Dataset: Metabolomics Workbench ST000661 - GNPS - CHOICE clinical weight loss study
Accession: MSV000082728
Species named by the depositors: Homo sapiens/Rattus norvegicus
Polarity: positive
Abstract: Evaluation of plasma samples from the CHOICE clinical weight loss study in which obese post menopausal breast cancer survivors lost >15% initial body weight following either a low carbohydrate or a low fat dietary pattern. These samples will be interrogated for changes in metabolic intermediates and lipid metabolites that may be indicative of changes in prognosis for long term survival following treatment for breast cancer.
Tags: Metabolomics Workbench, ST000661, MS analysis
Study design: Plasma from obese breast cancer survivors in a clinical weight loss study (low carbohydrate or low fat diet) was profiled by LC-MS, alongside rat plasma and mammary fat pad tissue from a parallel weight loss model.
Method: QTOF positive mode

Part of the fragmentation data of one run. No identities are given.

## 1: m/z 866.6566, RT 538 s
866.6597 43
808.5857 7
806.5560 2
781.5513 8
722.4778 1
672.6240 100
623.5050 2
217.0182 8
184.0738 4

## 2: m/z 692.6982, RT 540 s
692.7021 100
657.5961 6
649.5021 1
649.4769 3
649.4629 8
632.8185 1
371.3670 1
348.1886 1
339.2903 1
59.0741 2
59.0625 10

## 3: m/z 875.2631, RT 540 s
875.2690 100
815.1331 1
815.0505 4
681.0104 30
621.0336 4
355.0699 4
59.0656 10

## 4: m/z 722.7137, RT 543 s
722.7129 100
720.4151 2
720.3545 1
720.1406 1
705.5120 2
704.7031 1
664.6277 1
663.4572 2
647.4473 2
646.6519 3
646.6168 1
635.6684 1
581.5509 2
452.2227 2
451.2218 2
423.3464 1
397.2709 1
278.2870 1
184.0725 1
59.0906 1
59.0641 13

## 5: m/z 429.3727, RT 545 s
429.3716 100
414.3577 1
411.3622 4
401.3408 2
383.3370 2
371.0540 19
343.3138 2
329.0079 5
268.9444 1
237.0851 2
236.7891 1
235.0990 2
235.0672 12
233.1490 2
219.1415 2
217.0201 1
205.1221 6
201.1310 1
195.0381 9
193.0180 5
191.1072 6
177.0905 4
165.0911 23
163.1133 7
156.9992 4
149.0956 3
137.0965 2
116.9666 4

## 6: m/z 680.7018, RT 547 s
680.6965 100
663.4856 12
663.4515 72
662.6693 58
662.5901 23
661.6356 6
645.5931 4
621.0449 6
607.3951 18
551.3427 5
551.3237 7
522.5000 5
495.2590 19
414.2702 3
413.2673 4
369.3517 30
282.2715 11
140.1406 3
59.0697 13
59.0611 3

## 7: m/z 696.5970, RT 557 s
696.5898 100
661.6172 31
581.5864 4
581.5485 100
579.5403 29
369.3513 94
311.2251 10
215.1829 19
133.1026 4

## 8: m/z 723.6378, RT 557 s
723.6385 100
721.3835 2
688.6142 2
663.4773 1
663.4642 1
663.4493 2
607.3956 1
551.3464 1
551.3216 1
439.2056 1
423.3812 1
59.0646 12

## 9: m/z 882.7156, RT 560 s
879.9444 8
865.6923 40
864.7390 13
847.6995 11
762.4973 5
688.5797 9
686.5464 4
623.5101 5
618.5132 4
613.4805 6
609.4570 9
600.5070 20
599.4938 14
597.5141 5
597.4727 9
595.4688 12
575.4994 43
573.7006 3
573.4887 100
571.5132 3
571.4711 66
569.4559 7
547.4689 12
339.2852 3
337.2719 4
313.2653 8
195.0367 19
184.0727 7

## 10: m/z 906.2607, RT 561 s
906.2568 100
903.3870 6
895.7462 5
603.5531 1
503.1178 2
503.0931 1
429.1315 2
429.0926 16
369.1171 1
355.0970 1
355.0699 11
341.0192 5
281.0530 2
221.0839 4
207.0318 1

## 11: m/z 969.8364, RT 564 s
969.8313 100
966.7878 2
951.8289 1
934.7882 2
909.7166 3
887.7760 1
786.7502 1
713.5983 1
687.4844 1
685.5512 2
667.4702 1
195.0397 3
184.0738 13

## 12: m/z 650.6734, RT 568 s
650.6808 100
632.7075 3
632.6707 22
632.6260 1
614.6257 2
382.4077 7
368.3877 3
354.3792 2
300.3211 1
296.3320 7
286.3104 4
282.3135 8
282.2798 2
268.3216 2
268.2987 8
264.2657 2

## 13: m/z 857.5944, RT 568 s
857.5935 100
854.7831 4
854.7501 4
848.6081 1
827.6790 4
822.5983 14
798.5223 1
797.5540 1
797.4796 10
797.4577 10
797.3946 17
797.3519 4
792.5505 25
780.5693 5
774.5492 26
762.5291 7
762.4997 16
761.4944 2
737.4577 3
663.5613 17
603.0441 2
522.2603 4
323.0956 3
217.0145 5
195.0357 82
184.0748 9
134.9762 2
116.9677 8

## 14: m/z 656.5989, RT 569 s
656.6039 44
639.5716 19
639.4385 11
621.4286 19
591.3822 36
579.3475 14
369.3535 100
369.3330 4
309.0467 21
281.0155 6
271.2281 7
233.2279 3
189.1700 14
161.1329 1
149.1343 2

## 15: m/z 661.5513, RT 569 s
661.5544 100
293.2097 15

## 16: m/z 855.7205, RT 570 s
855.7081 100
852.9516 2
838.6589 2
661.5467 14
577.5139 2
517.4238 2
217.0120 1
184.0719 2
59.0646 5

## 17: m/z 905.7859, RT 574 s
905.7800 100
889.6974 2
889.6775 3
887.7737 2
845.6951 3
845.6402 2
845.4167 1
820.6313 1
711.5856 3
711.5653 5
625.5189 1
623.5139 2
611.5195 4
603.5228 1
577.5152 1
576.5197 1
184.0713 1
59.0715 1
59.0637 3

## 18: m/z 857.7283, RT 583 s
857.7307 100
855.0140 1
827.6721 1
827.6592 1
822.5898 1
799.6366 1
797.5107 1
797.4607 2
792.5649 6
774.5396 3
762.5144 5
761.5098 1
599.5293 1
599.4956 2
598.4925 1
597.4855 1
575.3764 2
573.4807 2
571.4791 5
560.4978 1
547.4750 6
545.4518 6
538.4921 2
412.3106 1
323.0955 2
195.0354 7
184.0725 1
59.0646 6

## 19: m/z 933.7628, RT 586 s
933.7600 100
930.7709 1
927.6813 1
916.7408 1
875.7024 1
875.6823 1
873.6895 6
848.6804 20
59.0653 6

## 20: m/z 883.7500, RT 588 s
883.7453 100
868.7147 1
866.7103 4
865.6013 1
851.7009 3
823.6215 1
798.6649 8
721.4662 1
689.6015 1
689.5700 1
601.5064 2
599.4966 5
597.5353 1
597.5123 1
597.4865 13
589.5294 1
575.4946 2
573.5375 1
573.4835 20
571.4697 18
569.4559 2
541.4501 1
337.2699 1
335.2495 1
311.2534 1
261.2258 1
59.0796 1
59.0639 4

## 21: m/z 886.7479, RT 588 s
886.7442 100
883.9259 1
883.6563 1
869.7235 14
851.7211 2
851.6973 2
615.4903 2
613.5063 1
613.4755 4
603.5339 2
601.5187 2
599.5031 3
589.4776 2
587.4626 3
577.5174 58
575.6999 1
575.5016 47
573.4814 2
551.5034 2
339.2915 2
337.2768 1
313.2755 2
265.2554 1
257.1912 1
239.2352 1

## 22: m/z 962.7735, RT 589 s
962.7788 100
947.7291 2
947.7050 2
945.7914 4
945.7435 8
927.7831 2
927.7521 1
902.7600 2
902.6985 1
902.6794 2
858.7341 1
858.7010 1
768.6071 3
653.5428 1
651.5316 47
649.5256 10
649.5005 6
647.4922 2
643.4722 2
627.5416 5
625.5260 1
625.5061 1
615.5374 1
615.5005 5
615.4796 1
457.3280 1
432.3081 1
339.2856 3

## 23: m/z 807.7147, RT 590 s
807.7079 100
797.6647 22
789.7753 5
789.7308 1
748.4970 6
747.6183 2
744.4801 12
743.4759 2
624.5061 3
579.4962 1
575.5069 5
553.4890 5
547.4700 3
547.4466 1
545.4517 1
543.4284 2
541.4365 2
527.4632 1
527.4276 2
525.4510 1
521.4625 4
509.4548 1
222.0510 1
221.0465 1
185.0777 1
184.0732 11
124.9986 2
59.0658 2

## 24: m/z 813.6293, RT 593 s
813.6298 100
811.0845 3
628.5480 2
559.3990 1
535.4706 1
185.0743 2
184.0723 28

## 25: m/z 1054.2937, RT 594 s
1054.2948 100
1037.2721 2
860.0153 10
577.1500 2
577.1279 1
503.1223 7
503.1002 1
429.1035 4
429.0816 1
355.0701 21
295.1004 2
281.0508 6
221.0840 1
184.0737 3

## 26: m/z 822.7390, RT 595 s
822.7356 100
805.7189 9
804.6975 3
606.5455 1
605.5428 4
604.5299 2
579.5009 2
578.5086 6
577.5331 3
577.5057 6
576.5105 3
575.5144 1
575.4899 2
551.5032 6
550.4836 6
549.4749 6
548.4790 4
548.4678 9
547.4669 2
547.4481 1
525.4705 11
524.4707 6
523.4724 9
523.4457 2
522.4499 8
521.4470 2
219.2119 1
184.0748 4

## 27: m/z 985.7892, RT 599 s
984.2823 4
949.7669 9
949.7305 26
927.7395 3
927.7147 11
925.7593 4
925.7214 35
925.6729 9
900.7067 100
899.6984 2
849.6827 4
667.4636 2
645.4827 3
599.4987 4
266.2855 1
195.0483 1
195.0326 1
59.0627 5

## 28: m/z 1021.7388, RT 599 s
1021.7352 100
925.7610 2
900.7205 4
876.7094 4
875.7231 8
851.6863 1
849.6786 3
723.5381 2
700.5337 1
195.0361 88
116.9706 4

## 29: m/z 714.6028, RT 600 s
540.4767 3
385.3477 15
385.3242 3
369.3514 100
367.3366 33
299.2740 11
257.2316 10
243.2084 2
229.1911 10
217.2124 6
189.1644 13
175.1575 5
149.1331 6
135.1136 8

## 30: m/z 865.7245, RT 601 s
863.7404 25
863.6824 6
780.5418 16
585.5663 7
584.5888 14
584.5691 7
578.5205 100
577.5292 40
577.5027 6
550.4880 25
549.4887 15
535.4644 7
262.2546 12
237.1140 9
236.2339 6
198.0862 5
197.0824 13

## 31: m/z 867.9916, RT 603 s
864.7861 3
864.7128 100
850.7480 3
802.5692 6
587.5863 12
585.5826 2
584.4822 5
583.5039 5
580.5289 39
579.5308 19
579.5075 8
578.5464 12
578.5186 39
577.5145 54
565.5189 2
562.4888 5
554.5148 17
553.5135 14
552.5087 7
552.4921 5
551.4946 7
550.4830 11
549.4724 2
273.1748 3
265.2526 6

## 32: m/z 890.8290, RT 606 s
887.9044 2
879.7401 2
873.7555 8
872.8356 3
617.5239 2
617.5043 2
612.6074 6
610.5755 2
610.4820 2
608.5997 3
603.5326 100
591.4960 6
577.5189 88
575.5010 36
573.4845 2
264.2687 4
88.0781 2

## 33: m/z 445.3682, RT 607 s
445.3654 100
429.0905 20
427.3550 17
417.3611 5
409.3445 2
403.3567 4
341.0169 17
307.2990 19
251.1733 7
231.1406 2
195.0330 9
193.1242 3
193.0881 9
177.0918 6
175.0763 3
165.0934 6
165.0560 4
163.0724 5
147.0667 4
139.0761 13
137.0625 4
133.1027 3
125.1334 2
109.1068 3
97.1088 3
95.0920 5
83.0886 3
73.0494 4

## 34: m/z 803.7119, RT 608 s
803.7077 100
785.6935 7
785.6617 1
743.6152 11
743.4459 4
603.5488 3
577.5113 5
575.5292 1
575.5062 9
575.4869 4
549.5139 1
549.4865 4
547.4672 17
523.5024 3
523.4749 13
521.4529 10
501.4528 2
473.3269 2
313.2726 1
285.2383 2
237.2235 1
221.0399 2
184.0740 2

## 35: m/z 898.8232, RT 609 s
895.9202 5
881.7480 57
863.7357 5
627.5267 10
626.5255 7
625.5098 33
624.5055 24
623.5043 8
603.5253 7
601.5109 26
600.5051 19
599.4964 18
598.4927 10
579.5220 8
578.5256 8
577.5094 92
576.5057 100
575.5025 35
339.2873 5
338.2783 5
314.2772 5
313.2726 7
288.2405 7
287.2371 8
270.2320 5
269.2273 6
204.1843 4
203.1796 6

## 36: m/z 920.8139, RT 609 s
917.8721 3
903.7416 32
902.8281 5
852.7081 3
649.5155 6
647.5024 30
625.5140 9
623.5004 31
621.4830 15
605.5403 3
603.5229 4
601.5203 12
599.5026 61
597.4856 5
577.5138 11
576.5075 9
575.5013 100
573.4816 11
361.2769 4
339.2893 5
313.2746 16
311.2398 8
293.2248 5
287.2348 9
269.2262 7
203.1804 5

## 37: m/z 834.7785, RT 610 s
832.1131 2
817.7194 5
816.8245 2
816.7895 2
799.7223 2
603.5344 11
591.5433 5
589.5219 10
578.5874 3
577.5179 3
575.5018 89
563.5026 90
561.4874 56
549.4888 18
547.4711 20
537.6322 2
537.4874 48
535.4710 100
521.4563 2
237.2239 2
184.0720 3

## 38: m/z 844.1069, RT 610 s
589.5942 8
589.5128 31
588.6082 23
586.5839 23
585.5748 58
575.5382 15
575.4983 64
563.4999 100
561.4855 53
537.4850 37
535.4670 95
264.2645 15
263.2531 21
123.1192 7

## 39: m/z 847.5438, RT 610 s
845.1102 4
845.0648 5
830.7308 22
829.7285 9
812.7221 4
811.7109 3
604.5320 3
603.5334 3
602.5209 28
601.5192 32
578.5225 6
577.5167 6
576.5054 94
575.5015 81
574.4901 92
573.4854 89
552.5064 4
551.5053 6
550.4904 97
549.4875 100
548.4748 35
547.4716 43
313.2734 4
311.2581 3
264.2411 2
263.2361 5
245.2275 2
237.2221 4

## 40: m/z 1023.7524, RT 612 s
1023.7453 65
963.4734 3
877.7280 9
625.5176 4
601.5239 12
599.5034 1
195.0363 100
168.9851 9
134.9822 5
116.9664 5

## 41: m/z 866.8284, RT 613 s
866.8297 100
864.1069 1
864.0409 1
612.6050 3
610.5930 1
586.5911 13
584.5732 2
583.4625 1
577.5101 1
364.3558 1
264.2686 13
262.2528 4
236.2375 1

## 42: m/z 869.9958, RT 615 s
855.7664 51
855.7365 100
601.5383 30
601.5121 13
599.5010 37
599.4777 13
589.6041 38
588.5992 26
587.5189 17
586.5961 8
566.5434 4
565.5031 13
543.4786 25
525.4565 16
429.4135 15
393.3869 10
327.2890 10
265.2711 6
264.2666 19

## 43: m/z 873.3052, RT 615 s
870.0286 2
869.9858 1
856.7509 3
855.7444 35
837.7339 7
603.5368 3
602.5258 2
601.5179 24
600.5083 3
599.5029 93
578.5192 2
577.5197 69
576.5065 3
575.5031 100
574.4970 2
573.4872 52
549.4871 4
525.4691 1
339.2902 5
337.2743 3
313.2739 5
265.2535 2
263.2360 3
261.2216 6
245.2265 1
243.2111 3
239.2373 2
163.1482 1

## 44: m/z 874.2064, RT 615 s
871.0008 4
856.7457 53
838.7354 10
604.5352 4
603.5341 2
602.5201 26
601.5197 11
600.5062 100
599.5030 41
578.5216 76
577.5186 42
576.5068 98
575.5021 50
574.4905 54
573.4869 28
550.4902 4
549.4908 2
340.2938 3
339.2903 5
337.2739 2
314.2770 3
313.2740 5
265.2534 2
263.2363 3
262.2246 3
261.2206 6
244.2135 2
243.2108 3

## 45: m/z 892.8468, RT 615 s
892.8458 100
890.0266 1
889.9997 1
889.9109 1
878.7402 2
874.8691 1
874.8339 1
857.7139 2
827.6600 2
636.6571 1
612.6062 18
612.5019 1
610.5906 3
605.5583 1
604.5558 1
577.5186 8
576.4988 1
575.3726 1
551.5110 1
549.4839 1
392.3871 1
264.2929 1
264.2674 9
262.2537 8

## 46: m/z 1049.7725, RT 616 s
1049.7728 100
989.6974 2
936.5744 2
918.7405 3
905.7651 2
904.7333 3
903.7396 5
891.7697 2
891.7246 2
877.7264 3
575.5519 1
195.0358 87
152.9896 1
134.9839 1
116.9681 6

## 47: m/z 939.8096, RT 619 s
939.8054 100
879.7418 2
854.7251 62
654.5460 1
633.6424 1
610.5458 1
592.5162 3
591.5054 2
590.5144 1
133.9780 1
59.0769 1
59.0650 4

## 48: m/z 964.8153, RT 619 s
964.8213 100
929.7809 4
904.7429 18
904.6912 7
879.7564 1
879.7257 17
854.7163 4
339.1891 2
259.2394 1
133.9825 6
59.0637 2

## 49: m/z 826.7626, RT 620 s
826.7622 100
581.5302 7
580.5338 14
579.5281 12
578.5428 3
555.5133 7
554.5109 13
553.5046 30
552.5407 2
552.5005 43
551.4900 33
550.4996 13
527.4929 4
527.4824 4
527.4718 1
526.4766 32
525.4940 2
525.4774 10
524.4816 3
523.4735 4
523.4558 3
288.2417 1
240.2478 4
239.2323 1
95.0844 1

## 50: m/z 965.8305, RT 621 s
965.8217 100
953.7745 5
948.7712 1
880.7434 76
879.7762 1
59.0639 7

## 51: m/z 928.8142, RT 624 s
928.8177 100
925.8817 1
911.7922 7
910.7836 1
654.5241 2
651.5343 4
631.5493 2
630.5529 4
629.5393 3
628.5308 3
627.5282 8
626.5223 2
625.5175 10
623.5027 2
607.5462 3
606.5339 7
605.5360 7
604.5437 4
603.5305 21
581.5219 1
580.5318 1
577.5159 4
341.2995 1
339.2928 3
337.2722 1
287.2392 2
203.1782 2
189.1587 1
